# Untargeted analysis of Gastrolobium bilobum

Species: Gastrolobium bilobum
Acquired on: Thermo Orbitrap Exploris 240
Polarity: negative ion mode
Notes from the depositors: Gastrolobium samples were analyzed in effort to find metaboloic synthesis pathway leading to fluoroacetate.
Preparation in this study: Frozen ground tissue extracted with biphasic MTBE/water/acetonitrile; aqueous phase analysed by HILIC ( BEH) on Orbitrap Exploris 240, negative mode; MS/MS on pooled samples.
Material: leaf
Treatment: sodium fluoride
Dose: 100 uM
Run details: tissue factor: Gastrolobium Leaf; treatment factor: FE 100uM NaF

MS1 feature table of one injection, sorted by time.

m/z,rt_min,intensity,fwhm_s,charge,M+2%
273.044,0.25,1.5e5,1,-,-
335.150,0.25,1.4e5,1,-,-
297.170,0.25,1.3e5,1,-,-
314.046,0.25,1.1e5,1,-,-
517.229,0.25,9.6e4,1,-,-
127.077,0.25,8.6e4,1,-,-
258.096,0.25,8.6e4,1,-,-
432.279,0.25,8.2e4,1,-,-
347.244,0.25,5.8e5,1,-,-
329.233,0.25,5.5e5,1,1,-
197.808,0.25,5.3e5,3,-,-
273.171,0.25,3.0e5,1,-,-
127.113,0.25,1.4e5,1,-,-
357.228,0.25,1.2e5,1,-,-
168.963,0.25,1.1e5,1,-,-
259.112,0.25,8.9e4,1,-,-
443.137,0.25,8.6e4,1,-,-
582.251,0.25,6.6e4,1,-,-
286.051,0.25,6.3e4,1,-,-
191.056,0.25,5.9e4,1,-,-
406.208,0.26,5.4e5,1,1,-
297.153,0.26,4.8e5,1,1,18
293.140,0.26,4.8e5,1,-,-
283.110,0.26,4.6e5,1,-,-
213.964,0.26,2.4e5,1,-,-
457.206,0.26,1.9e5,1,-,-
226.145,0.26,1.8e5,1,-,-
271.001,0.26,1.7e5,1,-,-
240.161,0.26,1.6e5,1,-,-
272.999,0.26,1.3e5,1,-,-
207.066,0.26,1.1e5,1,-,-
365.194,0.26,9.8e4,1,-,-
468.077,0.26,9.5e4,1,-,-
470.074,0.26,9.4e4,1,-,-
214.145,0.26,6.2e5,1,-,-
189.077,0.26,4.8e5,1,-,-
256.113,0.26,4.5e5,1,-,-
251.016,0.26,2.1e5,1,-,-
271.112,0.26,1.7e5,1,-,-
271.155,0.26,1.7e5,1,-,-
385.075,0.26,1.2e5,1,-,-
285.134,0.26,1.1e5,1,-,-
353.161,0.26,1.0e5,1,-,-
213.077,0.26,1.0e5,2,-,-
426.135,0.26,9.8e4,1,-,-
234.109,0.26,9.7e4,1,-,-
385.187,0.26,9.1e4,1,-,-
367.176,0.26,8.6e4,1,-,-
289.166,0.26,8.5e4,1,-,-
348.057,0.26,8.2e4,1,-,-
169.051,0.26,5.6e4,1,-,-
225.113,0.26,6.5e5,1,-,-
279.160,0.26,3.0e5,1,-,-
361.223,0.26,2.6e5,1,1,-
315.181,0.26,2.4e5,1,-,-
270.020,0.26,1.7e5,1,-,-
315.218,0.26,1.3e5,1,-,-
239.129,0.26,1.3e5,1,-,-
305.216,0.26,1.2e5,1,-,-
357.192,0.26,9.5e4,1,-,-
177.040,0.26,9.2e4,1,-,-
183.066,0.26,7.8e4,2,-,-
207.139,0.26,7.3e4,1,-,-
199.061,0.26,7.1e4,2,-,-
299.113,0.26,6.8e4,1,-,-
271.082,0.26,5.3e5,1,-,-
179.035,0.26,4.6e5,1,-,-
307.059,0.26,4.4e5,1,1,32
397.185,0.26,4.0e5,1,-,-
281.073,0.26,3.8e5,1,-,-
257.140,0.26,3.2e5,1,-,-
275.150,0.26,2.5e5,1,-,-
272.075,0.26,2.5e5,1,-,-
459.187,0.26,2.4e5,1,-,-
359.090,0.26,2.0e5,1,-,-
371.171,0.26,1.9e5,1,-,-
276.993,0.26,1.8e5,1,-,-
241.145,0.26,1.7e5,1,-,-
143.108,0.26,1.7e5,1,-,-
339.145,0.26,1.6e5,1,-,-
223.074,0.26,1.6e5,1,-,-
291.200,0.26,1.5e5,1,-,-
125.097,0.26,1.4e5,1,-,-
361.114,0.26,1.4e5,1,-,-
328.026,0.26,1.1e5,1,-,-
283.070,0.26,1.1e5,1,-,-
283.155,0.26,1.1e5,1,-,-
351.087,0.26,1.0e5,1,-,-
267.124,0.26,9.0e4,1,-,-
259.119,0.26,7.7e4,1,-,-
297.135,0.26,6.2e4,1,-,-
325.129,0.27,5.1e5,1,-,-
243.124,0.27,3.1e5,1,1,-
227.129,0.27,2.5e5,1,-,-
277.184,0.27,2.5e5,1,-,-
213.113,0.27,2.4e5,1,-,-
276.018,0.27,2.1e5,0,-,-
165.019,0.27,1.8e5,1,-,-
301.202,0.27,1.6e5,1,-,-
163.025,0.27,1.3e5,0,-,-
68.002,0.27,1.2e5,1,-,-
297.098,0.27,1.2e5,1,-,-
273.134,0.27,1.1e5,1,-,-
374.145,0.27,1.0e5,1,-,-
327.145,0.27,8.5e4,1,-,-
383.170,0.27,8.5e4,1,-,-
271.119,0.27,8.3e4,1,-,-
229.072,0.27,8.0e4,1,-,-
470.166,0.27,8.0e4,1,-,-
443.233,0.27,5.6e5,1,-,-
438.177,0.27,3.5e5,1,-,-
117.019,0.27,2.5e5,1,-,-
199.098,0.27,2.1e5,1,-,-
99.009,0.27,2.0e5,1,-,-
169.014,0.27,2.0e5,1,-,-
393.141,0.27,1.9e5,1,-,-
229.108,0.27,1.8e5,1,-,-
283.082,0.27,1.7e5,1,-,-
137.024,0.27,1.5e5,0,-,-
261.134,0.27,1.4e5,1,-,-
257.025,0.27,1.2e5,1,-,-
231.160,0.27,8.5e4,1,-,-
259.155,0.27,7.3e4,1,-,-
88.004,0.27,5.6e4,3,-,-
211.134,0.27,4.6e5,1,-,-
196.062,0.27,4.1e5,1,-,-
360.094,0.27,3.8e5,1,-,-
338.157,0.27,2.5e5,1,-,-
291.105,0.27,2.5e5,1,-,-
369.121,0.27,2.4e5,1,-,-
333.044,0.27,2.2e5,1,-,-
115.076,0.27,2.0e5,1,-,-
321.167,0.27,1.3e5,1,-,-
320.099,0.27,1.2e5,1,-,-
323.115,0.27,9.1e4,1,-,-
219.051,0.27,8.4e4,1,-,-
257.103,0.27,7.6e4,2,-,-
273.007,0.27,7.2e4,1,-,-
381.193,0.27,9.9e4,1,-,-
145.087,0.27,7.7e4,1,-,-
316.739,0.27,5.6e4,2,-,-
471.220,0.28,4.1e5,1,-,-
243.009,0.28,2.2e5,1,-,-
205.035,0.28,2.1e5,1,-,-
261.078,0.28,1.6e5,1,-,-
142.999,0.28,1.5e5,1,-,-
439.194,0.28,1.4e5,0,-,-
157.872,0.28,1.1e5,1,-,-
251.041,0.28,1.0e5,1,-,-
387.188,0.28,1.0e5,1,-,-
237.007,0.28,8.7e4,1,-,-
152.035,0.28,7.0e4,1,-,-
281.140,0.28,5.2e4,2,-,-
279.011,0.28,3.9e5,1,-,-
313.100,0.28,3.5e5,1,-,-
391.116,0.28,3.2e5,1,-,-
278.068,0.28,2.5e5,1,-,-
254.015,0.28,2.4e5,1,-,-
369.025,0.28,1.9e5,1,-,-
339.021,0.28,1.6e5,1,-,-
375.021,0.28,1.6e5,1,-,-
188.933,0.28,1.3e5,2,-,-
143.865,0.28,1.3e5,1,-,-
102.949,0.28,1.3e5,4,-,-
315.096,0.28,1.2e5,1,-,-
199.007,0.28,1.0e5,1,-,-
366.857,0.28,9.3e4,1,-,-
397.988,0.28,8.7e4,1,-,-
256.086,0.28,8.2e4,1,-,-
435.188,0.28,7.1e4,1,-,-
227.060,0.28,6.2e4,1,-,-
425.007,0.28,5.2e4,1,-,-
243.899,0.28,4.5e5,1,-,-
212.885,0.28,4.3e5,1,-,-
185.866,0.28,3.8e5,1,-,-
136.863,0.28,2.8e5,1,-,-
224.909,0.28,2.5e5,2,-,-
239.904,0.28,2.3e5,1,-,-
188.895,0.28,1.4e5,1,-,-
195.906,0.28,1.4e5,1,-,-
360.039,0.28,1.2e5,1,-,-
336.859,0.28,1.1e5,2,-,-
170.884,0.28,8.2e4,1,-,-
159.887,0.28,7.3e4,1,-,-
292.896,0.28,7.2e4,1,-,-
159.879,0.28,7.1e4,1,-,-
213.917,0.28,6.7e4,1,-,-
191.855,0.28,6.4e5,1,-,-
197.890,0.28,2.3e5,2,-,-
168.887,0.28,2.2e5,1,-,-
245.895,0.28,1.9e5,1,-,-
240.902,0.28,1.8e5,1,-,-
361.084,0.28,1.8e5,1,-,-
155.874,0.28,1.5e5,1,-,-
213.883,0.28,1.4e5,2,-,-
189.932,0.28,1.3e5,2,-,-
122.894,0.28,5.8e4,1,-,-
93.008,0.29,4.8e5,9,-,-
164.836,0.29,2.7e5,2,-,-
377.070,0.29,1.7e5,1,-,-
347.038,0.29,1.2e5,1,-,-
265.877,0.29,8.1e4,1,-,-
210.867,0.29,6.7e4,1,-,-
299.054,0.29,5.9e4,1,-,-
158.847,0.29,5.4e4,2,-,-
84.951,0.29,3.6e5,1,-,-
141.868,0.29,2.0e5,2,-,-
145.950,0.29,1.2e5,1,-,-
559.312,0.29,1.1e5,1,-,-
204.003,0.29,8.0e4,1,-,-
576.302,0.29,7.2e4,1,-,-
194.924,0.29,5.8e4,3,-,-
167.932,0.29,4.0e5,1,-,-
169.929,0.29,1.5e5,1,-,-
180.900,0.29,1.4e5,7,-,-
386.841,0.29,9.3e4,2,-,-
216.088,0.29,7.9e4,1,-,-
339.838,0.29,1.3e5,2,-,-
170.871,0.29,6.4e4,2,-,-
329.124,0.30,7.3e4,1,-,-
146.923,0.30,7.0e4,3,-,-
346.114,0.30,6.8e4,1,-,-
326.903,0.30,5.9e4,4,-,-
71.014,0.30,1.8e5,1,-,-
237.077,0.30,7.1e4,1,-,-
258.916,0.30,1.5e5,7,-,-
199.981,0.30,1.2e5,2,-,-
165.023,0.30,7.8e4,8,-,-
203.937,0.30,5.7e4,2,-,-
177.903,0.31,6.4e4,4,-,-
101.941,0.31,5.8e4,5,-,-
394.056,0.31,2.2e5,1,-,-
101.934,0.31,1.6e5,4,-,-
289.104,0.31,1.3e5,1,-,-
142.929,0.31,9.2e4,3,-,-
99.926,0.31,8.8e4,1,-,-
215.877,0.31,5.3e4,3,-,-
299.919,0.32,9.9e4,6,-,-
134.895,0.32,2.1e5,2,-,-
136.892,0.32,7.8e4,3,-,-
247.960,0.32,5.6e4,2,-,-
202.073,0.32,5.5e4,3,-,-
236.953,0.32,5.3e4,3,-,-
184.062,0.32,3.2e5,4,-,-
129.936,0.32,2.0e5,4,-,-
188.101,0.32,1.1e5,2,-,-
98.939,0.32,9.4e4,2,-,-
287.023,0.32,8.0e4,2,-,-
244.985,0.32,7.9e4,9,-,-
343.213,0.32,7.4e4,3,-,-
173.926,0.32,4.2e5,5,-,-
213.879,0.32,1.3e5,3,-,-
219.051,0.32,6.4e4,2,-,-
285.909,0.32,5.3e4,3,-,-
145.924,0.33,2.0e5,3,1,-
115.921,0.33,9.2e4,2,-,-
282.084,0.33,5.6e4,2,-,-
237.062,0.33,1.4e5,2,-,-
68.002,0.33,8.7e4,1,-,-
349.867,0.33,6.9e4,7,-,-
191.056,0.33,5.6e4,6,-,-
194.906,0.33,1.7e5,3,-,-
254.052,0.33,1.3e5,1,-,-
208.986,0.33,8.0e4,1,-,-
335.891,0.33,7.4e4,4,-,-
350.052,0.33,6.2e4,2,-,-
383.190,0.33,5.2e4,2,-,-
187.942,0.33,6.3e5,6,-,-
232.931,0.33,5.9e5,7,1,-
335.077,0.33,2.4e5,3,-,-
118.993,0.33,2.1e5,7,-,-
233.930,0.33,1.8e5,7,-,-
227.033,0.33,1.2e5,1,-,-
247.007,0.33,7.8e4,1,-,-
168.990,0.33,7.2e4,1,-,-
293.176,0.33,6.6e4,4,-,-
283.987,0.33,6.3e4,3,-,-
273.891,0.33,6.2e4,4,-,-
339.200,0.33,5.7e4,3,-,-
57.976,0.33,5.6e4,4,-,-
297.138,0.33,5.5e4,1,-,-
255.927,0.33,5.3e4,2,-,-
289.072,0.34,6.0e5,3,1,-
175.061,0.34,5.6e5,3,1,-
157.051,0.34,3.9e5,2,1,-
229.937,0.34,3.2e5,6,-,-
325.049,0.34,1.4e5,2,1,28
299.090,0.34,1.3e5,1,-,-
118.924,0.34,8.2e4,3,-,-
390.104,0.34,8.2e4,2,-,-
201.077,0.34,7.7e4,5,-,-
357.059,0.34,6.9e4,2,-,-
188.942,0.34,6.9e4,6,-,-
163.986,0.34,5.7e4,3,-,-
361.089,0.34,5.5e4,2,-,-
126.905,0.34,5.3e4,4,-,-
131.071,0.34,5.3e4,2,-,-
326.109,0.34,3.2e5,1,1,-
352.068,0.34,3.0e5,3,1,-
258.991,0.34,7.7e4,2,-,-
355.158,0.34,6.1e4,1,-,-
309.119,0.34,2.2e5,1,-,-
447.093,0.34,1.5e5,3,1,-
171.947,0.34,7.6e4,3,-,-
377.107,0.34,6.9e4,1,-,-
117.056,0.34,4.2e5,1,-,-
199.978,0.34,1.8e5,1,-,-
216.981,0.34,1.0e5,1,-,-
325.184,0.35,1.5e5,3,1,-
164.035,0.35,1.2e5,1,-,-
181.014,0.35,1.2e5,1,-,-
249.942,0.35,5.9e4,6,-,-
228.994,0.35,3.6e5,6,-,-
389.124,0.35,2.2e5,1,1,-
311.169,0.35,2.1e5,3,1,-
137.036,0.35,1.5e5,3,-,-
173.082,0.35,6.1e5,3,-,-
297.153,0.35,1.1e5,3,-,-
483.185,0.35,7.6e4,3,-,-
432.187,0.36,6.2e5,3,1,-
405.169,0.36,1.0e5,2,-,-
241.012,0.36,6.1e4,3,-,-
97.066,0.36,5.7e4,2,-,-
415.198,0.36,4.1e5,3,1,-
308.092,0.36,1.7e5,2,1,-
268.031,0.36,1.3e5,2,-,-
319.028,0.36,8.6e4,1,-,-
510.089,0.36,7.0e4,2,-,-
340.118,0.36,6.6e4,3,-,-
174.085,0.36,6.0e4,3,-,-
167.837,0.36,9.7e4,3,-,-
171.831,0.36,7.1e4,3,-,-
169.834,0.36,1.0e5,4,-,-
314.013,0.36,8.7e4,3,-,-
439.161,0.36,6.4e4,2,-,-
166.051,0.37,5.3e5,4,-,-
129.976,0.37,1.2e5,7,-,-
267.124,0.37,5.2e4,2,-,-
71.014,0.37,4.6e5,1,-,-
143.035,0.37,6.1e4,1,-,-
119.947,0.37,5.6e4,7,-,-
257.078,0.37,8.2e4,1,-,-
293.055,0.37,7.8e4,1,-,-
244.976,0.37,6.6e4,2,-,-
502.157,0.37,5.4e4,2,-,-
320.074,0.38,2.5e5,1,-,-
485.201,0.38,9.3e4,2,-,-
230.028,0.38,9.1e4,2,-,-
101.061,0.38,8.7e4,2,-,-
303.084,0.38,8.5e4,1,-,-
417.213,0.38,4.5e5,2,1,-
448.182,0.38,3.6e5,2,1,-
431.192,0.38,2.0e5,2,-,-
407.184,0.38,1.1e5,1,-,-
167.932,0.38,1.1e5,2,-,-
183.007,0.38,9.8e4,1,-,-
371.071,0.38,5.6e4,1,-,-
82.954,0.38,1.9e5,2,-,-
141.868,0.38,7.8e4,3,-,-
100.934,0.38,5.7e5,1,-,-
193.035,0.38,2.1e5,2,-,-
261.023,0.38,1.5e5,1,-,-
136.863,0.38,9.0e4,5,-,-
197.963,0.39,1.3e5,4,-,-
217.065,0.39,7.5e4,2,-,-
210.026,0.39,1.8e5,2,-,-
191.932,0.39,6.3e4,1,-,-
167.054,0.39,6.2e4,3,-,-
420.151,0.39,5.3e5,1,1,-
403.161,0.39,1.8e5,1,1,-
175.981,0.39,8.0e4,4,-,-
191.855,0.40,2.2e5,3,-,-
319.166,0.40,1.9e5,2,1,-
185.866,0.40,1.4e5,3,-,-
275.906,0.40,8.7e4,4,-,-
187.061,0.40,8.4e4,2,-,-
363.105,0.40,8.2e4,1,-,-
129.019,0.40,7.2e4,1,-,-
199.981,0.40,5.8e4,2,-,-
346.114,0.40,1.8e5,1,-,-
277.059,0.40,5.4e4,1,-,-
207.919,0.40,3.2e5,21,-,-
199.805,0.40,1.2e5,1,-,-
93.021,0.40,1.2e5,5,-,-
366.857,0.40,1.0e5,1,-,-
292.896,0.40,9.3e4,1,-,-
229.901,0.40,9.0e4,1,-,-
194.856,0.40,8.7e4,1,-,-
355.075,0.40,8.6e4,1,-,-
196.853,0.40,8.5e4,2,-,-
153.869,0.40,6.2e4,2,-,-
257.819,0.40,5.6e5,1,-,-
255.822,0.40,5.5e5,1,-,-
212.885,0.40,3.6e5,1,-,-
186.898,0.40,3.0e5,1,-,-
197.808,0.40,2.5e5,2,-,-
213.883,0.40,2.1e5,1,-,-
259.816,0.40,1.9e5,1,-,-
168.887,0.40,1.7e5,1,-,-
299.866,0.40,1.4e5,1,-,-
